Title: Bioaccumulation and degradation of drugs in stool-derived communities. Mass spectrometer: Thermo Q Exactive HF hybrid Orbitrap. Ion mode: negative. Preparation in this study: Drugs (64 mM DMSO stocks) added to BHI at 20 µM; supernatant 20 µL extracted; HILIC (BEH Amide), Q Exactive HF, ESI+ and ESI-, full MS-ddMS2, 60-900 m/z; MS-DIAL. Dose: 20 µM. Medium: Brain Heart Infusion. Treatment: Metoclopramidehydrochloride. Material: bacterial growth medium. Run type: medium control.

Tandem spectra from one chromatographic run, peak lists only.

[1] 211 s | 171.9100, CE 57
**dominant (>50%)** 99.9250
**intermediate (10-50%)** 171.9101, 115.9198
**minor (<10%)** 169.0630, 133.1146

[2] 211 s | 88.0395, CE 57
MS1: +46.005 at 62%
**dominant (>50%)** 88.0391
**intermediate (10-50%)** 74.4405, 50.2608

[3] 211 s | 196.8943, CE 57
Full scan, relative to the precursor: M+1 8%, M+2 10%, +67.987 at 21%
**dominant (>50%)** 78.9581, 196.8942, 152.9045
**intermediate (10-50%)** 116.9277
**minor (<10%)** 76.0339

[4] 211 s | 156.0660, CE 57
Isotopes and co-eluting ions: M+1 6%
**dominant (>50%)** 156.0659, 116.0297, 142.0328

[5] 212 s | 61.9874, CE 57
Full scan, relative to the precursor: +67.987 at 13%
**dominant (>50%)** 61.9874
**minor (<10%)** 51.4934, 51.4902, 58.0613, 60.3482, 56.2557, 54.6533, 57.6172, 51.0452, 51.5981

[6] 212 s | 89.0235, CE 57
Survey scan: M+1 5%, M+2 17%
**dominant (>50%)** 89.0234, 80.0862, 72.8577, 51.5427

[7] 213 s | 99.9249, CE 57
**dominant (>50%)** 99.9250
**minor (<10%)** 91.8725, 84.0330, 95.0790

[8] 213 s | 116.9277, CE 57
**dominant (>50%)** 116.9277, 99.9249

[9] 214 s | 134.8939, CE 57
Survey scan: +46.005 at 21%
**dominant (>50%)** 134.8940
**intermediate (10-50%)** 99.9250
**minor (<10%)** 62.9743, 57.0852

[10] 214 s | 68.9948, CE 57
**dominant (>50%)** 68.9948
**minor (<10%)** 54.8827

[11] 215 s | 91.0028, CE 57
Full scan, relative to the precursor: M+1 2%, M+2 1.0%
**dominant (>50%)** 60.8732, 59.3617, 57.9906

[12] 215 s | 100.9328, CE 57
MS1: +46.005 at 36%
**dominant (>50%)** 100.9327
**intermediate (10-50%)** 88.7762, 53.5358, 83.8398

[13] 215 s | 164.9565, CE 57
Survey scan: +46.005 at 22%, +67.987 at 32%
**dominant (>50%)** 78.9581, 96.9687
**intermediate (10-50%)** 93.6115, 119.4939, 136.9305, 119.3638, 66.3872
**minor (<10%)** 72.2328, 52.8552

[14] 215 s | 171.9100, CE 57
**dominant (>50%)** 99.9249
**intermediate (10-50%)** 171.9101
**minor (<10%)** 110.0094, 141.3433, 82.7516

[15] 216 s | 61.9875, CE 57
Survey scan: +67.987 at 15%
**dominant (>50%)** 61.9874
**minor (<10%)** 51.3316, 50.3638

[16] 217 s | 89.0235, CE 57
**dominant (>50%)** 89.0233, 67.2262
**intermediate (10-50%)** 53.2736

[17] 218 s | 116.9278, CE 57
**dominant (>50%)** 116.9277, 99.9249

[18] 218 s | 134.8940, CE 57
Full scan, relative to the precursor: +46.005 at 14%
**dominant (>50%)** 134.8940
**intermediate (10-50%)** 99.9246
**minor (<10%)** 115.6301, 86.1334, 54.4028, 67.0521

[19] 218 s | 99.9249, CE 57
**dominant (>50%)** 99.9250
**intermediate (10-50%)** 72.8890
**minor (<10%)** 84.9488, 63.0281

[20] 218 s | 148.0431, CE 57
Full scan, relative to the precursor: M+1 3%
**dominant (>50%)** 66.3687, 140.8285

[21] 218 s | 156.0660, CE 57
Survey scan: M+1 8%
**dominant (>50%)** 156.0661
**intermediate (10-50%)** 136.1332, 60.2052, 71.5282

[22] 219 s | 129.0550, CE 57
**dominant (>50%)** 74.7968, 79.6315, 73.7685

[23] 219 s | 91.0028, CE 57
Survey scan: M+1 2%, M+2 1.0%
**dominant (>50%)** 54.1939, 64.5158

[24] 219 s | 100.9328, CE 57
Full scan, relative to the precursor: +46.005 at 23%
**dominant (>50%)** 100.9330
**intermediate (10-50%)** 68.1256, 65.1635, 61.1794, 60.7722

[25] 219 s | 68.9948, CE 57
**dominant (>50%)** 68.9948
**minor (<10%)** 60.1264, 58.9794

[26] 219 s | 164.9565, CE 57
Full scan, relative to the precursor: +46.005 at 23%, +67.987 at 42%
**dominant (>50%)** 96.9687, 78.9581
**minor (<10%)** 148.0484, 66.8837

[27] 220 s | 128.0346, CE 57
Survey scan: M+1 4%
**dominant (>50%)** 128.0345
**minor (<10%)** 71.4724

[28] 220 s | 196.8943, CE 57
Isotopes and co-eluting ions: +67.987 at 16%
**dominant (>50%)** 196.8942, 78.9582
**intermediate (10-50%)** 152.9039, 147.8998

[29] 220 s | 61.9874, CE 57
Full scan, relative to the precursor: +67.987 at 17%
**dominant (>50%)** 61.9874
**minor (<10%)** 61.3437

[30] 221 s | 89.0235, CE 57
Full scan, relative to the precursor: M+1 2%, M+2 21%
**dominant (>50%)** 89.0237, 86.7584, 69.2203
**intermediate (10-50%)** 76.4913, 54.9862
